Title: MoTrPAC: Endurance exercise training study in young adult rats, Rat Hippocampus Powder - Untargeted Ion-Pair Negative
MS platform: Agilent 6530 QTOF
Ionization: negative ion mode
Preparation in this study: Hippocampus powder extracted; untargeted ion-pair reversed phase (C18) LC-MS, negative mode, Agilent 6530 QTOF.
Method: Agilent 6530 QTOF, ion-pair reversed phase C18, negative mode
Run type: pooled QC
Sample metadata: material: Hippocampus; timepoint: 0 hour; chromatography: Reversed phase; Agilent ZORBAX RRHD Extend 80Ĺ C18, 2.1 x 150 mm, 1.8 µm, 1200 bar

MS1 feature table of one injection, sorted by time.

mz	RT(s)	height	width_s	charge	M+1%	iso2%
523.157	145	3.1e3	14	-	-	-
509.114	145	2.6e3	12	-	-	-
412.112	145	1.6e3	11	-	-	-
492.095	145	1.2e3	10	-	-	-
815.263	145	1.2e3	7	-	-	-
523.055	145	1.1e3	9	-	-	-
659.132	145	1.1e3	10	-	-	-
447.171	146	2.3e3	15	-	-	-
658.111	146	1.5e3	9	-	-	-
687.161	146	1.3e3	20	-	-	-
982.989	146	1.1e3	33	-	-	-
646.175	146	1.1e3	9	-	-	-
612.048	146	1.1e3	8	-	-	-
574.101	146	1.0e3	7	-	-	-
554.128	147	3.5e3	15	-	-	-
540.043	147	2.4e3	10	-	-	-
560.150	147	2.1e3	7	-	-	-
543.051	147	1.9e3	13	-	-	-
134.048	147	1.8e3	10	-	-	-
536.058	147	1.6e3	15	-	-	-
692.056	147	1.3e3	15	-	-	-
484.163	147	1.1e3	12	-	-	-
548.037	147	1.1e3	9	-	-	-
472.125	148	3.2e3	13	-	-	-
512.080	148	2.5e3	15	-	-	-
610.061	148	1.6e3	16	-	-	-
325.065	148	1.5e3	15	-	-	-
342.987	148	1.2e3	13	-	-	-
696.123	148	1.1e3	9	-	-	-
407.067	148	1.1e3	11	-	-	-
483.055	148	1.1e3	16	-	-	-
359.003	149	2.9e3	15	1	24	57
401.052	149	2.2e3	12	-	-	-
494.108	149	1.8e3	15	-	-	-
500.125	149	1.6e3	14	-	-	-
528.068	149	1.4e3	26	-	-	-
588.064	149	1.3e3	15	-	-	-
1079.942	149	1.2e3	30	-	-	-
585.097	149	1.1e3	10	-	-	-
634.062	149	1.1e3	12	-	-	-
452.082	150	2.3e3	28	-	-	-
576.111	150	2.3e3	16	-	-	-
441.007	150	2.1e3	14	-	-	-
534.081	150	2.0e3	6	-	-	-
505.037	150	1.8e3	11	-	-	-
628.040	150	1.6e3	16	-	-	-
141.017	150	1.5e3	19	-	-	-
429.052	150	1.3e3	7	-	-	-
587.040	150	1.1e3	8	-	-	-
446.067	150	1.1e3	21	-	-	-
630.113	150	1.0e3	12	-	-	-
546.041	151	1.4e3	28	-	-	-
523.008	151	1.2e3	13	-	-	-
559.042	151	1.1e3	7	-	-	-
423.034	152	2.1e3	10	-	-	-
516.993	152	1.4e3	9	-	-	-
458.104	152	1.2e3	19	-	-	-
538.993	153	1.9e3	6	-	-	-
620.994	153	1.4e3	9	-	-	-
217.003	154	2.0e3	28	-	-	-
802.980	155	1.1e3	9	-	-	-
545.014	156	1.6e3	14	-	-	-
381.010	156	1.1e3	23	-	-	-
720.969	157	1.2e3	15	-	-	-
511.953	157	1.2e3	11	-	-	-
796.964	157	1.1e3	15	-	-	-
480.985	158	2.1e3	21	-	-	-
638.971	158	1.9e3	21	-	-	-
456.995	158	1.6e3	21	-	-	-
621.001	158	1.5e3	10	-	-	-
614.927	158	1.3e3	15	-	-	-
574.948	158	1.3e3	18	-	-	-
1051.942	158	1.3e3	6	-	-	-
463.013	159	2.2e3	7	-	-	-
538.997	159	1.9e3	12	-	-	-
558.967	159	1.5e3	18	-	-	-
598.957	159	1.4e3	18	-	-	-
652.921	159	1.1e3	18	-	-	-
658.944	160	1.4e3	13	-	-	-
576.941	160	1.3e3	21	-	-	-
714.961	160	1.3e3	16	-	-	-
732.929	160	1.1e3	23	-	-	-
616.927	160	1.0e3	18	-	-	-
556.970	161	2.5e3	22	-	-	-
474.969	161	1.4e3	27	-	-	-
658.936	161	1.1e3	8	-	-	-
1039.932	161	1.1e3	16	-	-	-
498.984	162	1.4e3	22	-	-	-
463.009	163	1.8e3	21	-	-	-
299.006	163	1.7e3	8	-	-	-
703.000	163	1.2e3	11	-	-	-
640.969	163	1.1e3	27	-	-	-
374.992	164	1.3e3	18	-	-	-
580.983	164	1.1e3	29	-	-	-
516.955	165	1.3e3	16	-	-	-
505.001	168	1.1e3	13	-	-	-
1051.947	173	1.2e3	32	-	-	-
129.061	182	1.1e3	17	-	-	-
576.935	185	1.0e3	16	-	-	-
598.957	191	1.3e3	12	-	-	-
574.952	191	1.2e3	21	-	-	-
141.018	192	1.1e3	12	-	-	-
422.998	193	1.0e3	14	-	-	-
216.854	194	2.3e3	31	-	-	-
656.946	197	1.0e3	13	-	-	-
217.003	198	1.5e3	13	-	-	-
159.940	198	1.2e3	26	-	-	-
580.987	198	1.1e3	25	-	-	-
529.924	206	1.1e3	30	-	-	-
130.944	207	1.5e3	10	-	-	-
158.939	211	4.5e3	33	-	-	-
102.976	212	1.1e3	17	-	-	-
535.154	214	1.6e3	8	1	33	-
436.109	215	2.3e3	7	1	22	-
639.082	215	1.2e3	5	-	-	-
718.018	215	1.2e3	5	-	-	-
907.034	215	1.1e3	3	-	-	-
1067.048	218	1.4e3	14	-	-	-
247.972	219	1.4e3	11	-	-	-
181.976	220	1.4e3	18	-	-	-
100.934	221	3.6e3	16	-	-	-
227.961	221	3.5e3	18	1	27	-
216.962	221	1.9e3	16	-	-	-
351.014	221	1.1e3	9	-	-	-
478.099	222	1.4e3	22	-	-	-
599.127	222	1.1e3	4	-	-	-
165.960	223	1.5e3	17	-	-	-
678.064	223	1.2e3	28	-	-	-
128.035	224	4.4e3	10	-	-	-
293.099	225	1.3e3	9	-	-	-
315.081	226	2.7e3	30	-	-	-
346.011	227	1.4e3	21	-	-	-
243.977	227	1.2e3	19	-	-	-
349.019	228	1.7e3	22	-	-	-
184.972	229	3.8e3	18	-	-	-
415.130	229	1.6e3	20	-	-	-
246.972	230	4.2e3	20	-	-	-
98.025	230	1.0e3	20	-	-	-
516.047	237	1.3e3	8	1	29	-
1051.951	237	1.0e3	13	-	-	-
500.082	238	1.3e3	22	-	-	-
353.028	239	1.8e3	31	-	-	-
907.030	239	1.1e3	9	1	44	96
515.046	240	2.3e3	14	-	-	-
722.028	240	1.3e3	9	-	-	-
522.063	240	1.2e3	14	-	-	-
700.046	240	1.3e3	14	1	53	-
337.062	240	1.2e3	17	-	-	-
537.028	241	1.3e3	13	-	-	-
718.018	241	1.1e3	12	-	-	-
885.046	242	1.1e3	11	-	-	-
723.029	242	1.1e3	14	-	-	-
1079.941	244	1.6e3	22	-	-	-
429.137	245	1.4e3	10	-	-	-
130.944	246	1.3e3	5	-	-	-
158.940	247	4.8e3	7	-	-	-
1038.932	247	1.1e3	24	1	61	-
199.852	249	1.3e3	7	-	-	-
216.854	249	1.2e3	9	-	-	-
1037.931	252	2.7e3	22	-	-	-
698.214	252	1.5e3	5	1	46	-
169.955	254	1.2e3	13	-	-	-
415.123	255	1.1e3	9	-	-	-
622.001	256	2.1e3	8	1	29	-
318.987	256	1.9e3	11	-	-	-
303.014	256	1.4e3	18	-	-	-
472.998	256	1.2e3	17	-	-	-
601.072	256	1.1e3	7	-	-	-
442.070	257	1.3e3	21	-	-	-
1053.032	257	1.1e3	18	-	-	-
436.052	258	4.5e3	10	1	20	-
100.934	258	4.2e3	8	-	-	-
125.965	258	3.6e3	10	-	-	-
320.988	259	1.9e3	12	-	-	-
317.982	259	1.5e3	10	-	-	-
133.924	259	1.4e3	9	-	-	-
309.030	261	1.1e3	11	-	-	-
165.006	263	1.1e3	12	-	-	-
498.173	266	3.1e3	10	1	26	-
365.135	268	1.7e3	12	1	32	-
216.854	274	1.2e3	25	-	-	-
102.976	278	2.0e3	33	-	-	-
199.851	278	1.6e3	10	-	-	-
118.925	280	2.2e3	18	-	-	-
164.072	280	1.4e3	7	-	-	-
509.120	280	1.2e3	9	-	-	-
422.037	280	1.0e3	13	-	-	-
351.132	281	1.4e3	6	-	-	-
427.118	282	1.7e3	8	-	-	-
504.040	282	1.1e3	13	-	-	-
586.037	283	1.1e3	7	-	-	-
652.179	290	1.5e3	18	-	-	-
634.154	290	1.1e3	15	-	-	-
620.137	291	1.2e3	13	-	-	-
141.017	292	1.6e3	16	-	-	-
660.054	292	1.4e3	13	-	-	-
627.017	292	1.3e3	13	1	57	-
585.071	292	1.1e3	11	-	-	-
601.040	292	1.1e3	14	-	-	-
975.207	293	3.1e3	11	1	34	-
130.945	293	2.5e3	35	-	-	-
645.090	293	2.3e3	13	-	-	-
997.190	293	1.8e3	11	1	43	-
742.056	293	1.0e3	8	-	-	-
428.027	294	4.1e3	11	1	19	-
603.040	294	1.2e3	12	-	-	-
569.103	295	3.3e3	15	1	29	-
134.895	304	1.3e3	24	-	-	-
217.003	305	1.2e3	33	-	-	-
933.157	310	1.1e3	8	-	-	-
467.034	312	1.3e3	11	-	-	-
891.113	314	3.1e3	10	1	40	-
557.984	314	1.3e3	15	-	-	-
913.094	314	1.0e3	12	-	-	-
544.977	315	1.9e3	10	-	-	-
543.020	315	1.7e3	12	-	-	-
529.926	315	1.5e3	39	-	-	-
201.957	315	1.1e3	54	-	-	-
234.976	317	1.0e3	12	-	-	-
217.004	319	1.1e3	21	-	-	-
544.981	320	2.2e3	11	-	-	-
605.909	320	1.1e3	34	-	-	-
1051.946	322	1.9e3	36	-	-	-
333.059	323	2.8e3	6	-	-	-
135.030	324	2.5e3	12	-	-	-
433.040	328	1.1e3	6	-	-	-
1079.941	329	2.0e3	72	-	-	-
241.012	329	1.6e3	10	-	-	-
165.042	330	1.3e3	5	-	-	-
435.959	331	4.5e3	7	1	20	-
595.935	331	3.4e3	5	-	-	-
399.938	331	1.6e3	9	-	-	-
449.976	331	1.2e3	6	-	-	-
417.946	332	2.3e3	10	-	-	-
517.977	332	1.8e3	5	1	37	-
547.084	333	4.4e3	5	-	-	-
465.065	333	2.9e3	6	-	-	-
569.066	333	2.0e3	5	-	-	-
483.076	333	1.5e3	4	-	-	-
347.026	333	1.3e3	8	-	-	-
696.971	333	1.3e3	6	-	-	-
695.963	333	1.0e3	8	-	-	-
469.037	334	1.3e3	7	-	-	-
449.071	335	3.9e3	5	1	25	-
499.967	335	2.1e3	7	-	-	-
189.004	335	1.9e3	7	-	-	-
117.019	335	1.3e3	6	-	-	-
447.016	335	1.2e3	6	-	-	-
596.943	336	2.5e3	19	1	44	-
628.882	336	2.4e3	8	-	-	-
630.898	337	1.9e3	7	-	-	-
632.912	337	1.5e3	5	-	-	-
365.036	338	1.1e3	12	-	-	-
895.982	339	1.4e3	9	1	44	-
381.032	339	1.2e3	13	-	-	-
351.058	339	1.2e3	10	-	-	-
373.039	339	1.0e3	12	-	-	-
112.988	340	2.2e3	9	-	-	-
648.198	340	2.2e3	7	1	30	-
723.975	340	1.7e3	7	1	44	-
115.004	340	1.7e3	7	-	-	-
721.962	340	1.3e3	11	-	-	-
897.993	340	1.1e3	3	-	-	-
326.111	341	3.8e3	7	1	19	-
129.020	341	3.6e3	10	-	-	-
87.009	341	2.4e3	7	-	-	-
176.027	341	1.8e3	11	-	-	-
174.017	341	1.1e3	13	-	-	-
401.953	341	1.0e3	13	-	-	-
380.030	342	4.9e3	9	-	-	-
266.090	342	4.7e3	6	-	-	-
99.009	342	2.8e3	5	-	-	-
142.999	342	2.4e3	10	-	-	-
422.928	342	1.7e3	21	-	-	-
516.007	342	1.7e3	9	-	-	-
647.137	342	1.6e3	11	1	32	-
511.028	343	4.9e3	10	-	-	-
738.202	343	2.9e3	7	1	30	-
462.033	343	2.0e3	10	1	30	-
59.015	343	1.9e3	7	-	-	-
645.121	343	1.6e3	10	-	-	-
141.018	343	1.5e3	8	-	-	-
496.026	343	1.1e3	9	-	-	-
939.996	344	2.0e3	6	-	-	-
1109.306	344	1.5e3	6	1	45	-
1115.986	344	1.2e3	7	-	-	-
85.030	344	1.1e3	11	-	-	-
690.023	345	1.8e3	8	-	-	-
1096.027	346	1.5e3	7	1	44	-
512.031	346	1.4e3	11	-	-	-
961.991	346	1.4e3	6	1	29	-
495.029	346	1.3e3	8	-	-	-
722.961	346	1.0e3	8	-	-	-
1023.978	348	3.6e3	13	1	33	-
57.036	349	1.3e3	12	-	-	-
147.030	350	2.8e3	8	-	-	-
966.000	350	2.1e3	8	-	-	-
367.052	351	1.2e3	8	-	-	-
535.026	352	1.6e3	5	-	-	-
540.118	352	1.3e3	4	-	-	-
196.029	352	1.0e3	7	-	-	-
522.108	353	3.0e3	5	-	-	-
1135.334	353	2.3e3	7	1	46	29
505.137	353	1.3e3	5	-	-	-
102.976	354	3.2e3	8	-	-	-
429.058	354	2.2e3	6	-	-	-
298.024	355	4.6e3	4	-	-	-
209.031	355	4.1e3	9	-	-	-
624.010	355	3.0e3	3	-	-	-
526.035	355	2.4e3	3	-	-	-
793.197	355	1.5e3	4	-	-	-
401.058	355	1.3e3	8	-	-	-
1112.021	355	1.1e3	12	-	-	-
1130.029	355	1.0e3	4	-	-	-
722.989	356	4.9e3	5	1	13	-
504.052	356	3.0e3	4	-	-	-
1017.968	356	2.1e3	7	-	-	-
414.860	356	2.1e3	4	-	-	-
444.819	356	1.9e3	3	-	-	-
787.840	356	1.6e3	3	-	-	-
583.072	356	1.2e3	4	-	-	-
484.092	356	1.1e3	5	-	-	-
541.790	357	3.6e3	4	-	-	-
888.631	357	3.2e3	4	-	-	-
443.813	357	2.1e3	4	-	-	-
512.836	357	2.0e3	5	-	-	-
790.654	357	1.8e3	4	-	-	-
608.836	357	1.8e3	5	-	-	-
737.743	357	1.6e3	5	-	-	-
828.750	357	1.2e3	6	-	-	-
684.830	358	3.7e3	4	-	-	-
412.883	359	4.9e3	8	-	-	-
618.161	359	3.2e3	5	1	29	-
716.139	359	2.9e3	5	-	-	-
314.906	359	2.7e3	9	-	-	-
510.860	359	2.5e3	5	-	-	-
216.929	359	1.4e3	11	-	-	-
897.982	359	1.0e3	10	-	-	-
624.802	360	4.8e3	11	-	-	-
836.096	360	1.9e3	4	-	-	-
642.123	360	1.5e3	5	-	-	-
590.097	360	1.5e3	6	-	-	-
934.074	360	1.3e3	4	-	-	-
388.066	360	1.2e3	6	-	-	-
842.736	361	3.9e3	8	-	-	-
728.794	361	2.2e3	8	-	-	-
956.677	361	1.3e3	10	-	-	-
762.732	361	1.2e3	10	-	-	-
630.818	362	4.5e3	8	-	-	-
532.841	362	4.5e3	10	-	-	-
428.850	363	1.6e3	13	-	-	-
957.970	364	4.9e3	25	-	-	-
136.892	364	4.7e3	19	-	-	-
646.784	364	3.0e3	10	-	-	-
750.776	364	2.1e3	9	-	-	-
434.864	364	1.9e3	10	-	-	-
962.694	364	1.4e3	8	-	-	-
858.705	364	1.3e3	9	-	-	-
135.895	365	2.3e3	17	-	-	-
124.991	365	1.9e3	8	-	-	-
611.146	365	1.6e3	18	1	49	-
548.809	365	1.1e3	10	-	-	-
864.719	366	2.3e3	9	-	-	-
652.798	367	1.8e3	8	-	-	-
553.140	368	1.2e3	7	-	-	-
766.743	368	1.1e3	10	-	-	-
906.811	370	1.4e3	3	-	-	-
688.881	370	1.3e3	6	-	-	-
590.899	370	1.0e3	8	-	-	-
574.935	371	2.4e3	7	-	-	-
694.894	371	2.4e3	7	-	-	-
688.874	371	1.5e3	8	-	-	-
808.836	371	1.2e3	7	-	-	-
710.861	371	1.2e3	6	-	-	-
132.900	371	1.1e3	19	-	-	-
476.959	372	3.0e3	8	-	-	-
970.888	372	1.8e3	9	1	21	-
850.929	372	1.7e3	13	-	-	-
378.981	372	1.1e3	7	-	-	-
456.010	372	1.0e3	15	-	-	-
758.970	373	3.4e3	8	1	17	-
736.987	373	3.2e3	9	1	18	-
856.946	373	3.2e3	9	-	-	-
660.992	373	1.7e3	14	-	-	-
958.972	373	1.4e3	19	-	-	-
814.853	373	1.2e3	9	-	-	-
155.866	373	1.2e3	12	-	-	-
1061.093	374	4.1e3	9	1	28	19
779.082	374	3.4e3	7	1	20	-
1018.999	374	2.4e3	7	1	24	-
596.917	374	1.9e3	9	-	-	-
878.928	374	1.9e3	14	-	-	-
899.041	374	1.8e3	11	1	42	-
976.905	374	1.7e3	11	-	-	-
357.000	374	1.6e3	10	-	-	-
752.953	374	1.4e3	7	-	-	-
1034.965	374	1.4e3	11	-	-	-
1138.958	374	1.4e3	5	-	-	-
1012.985	374	1.3e3	14	1	30	-
872.913	374	1.3e3	12	-	-	-
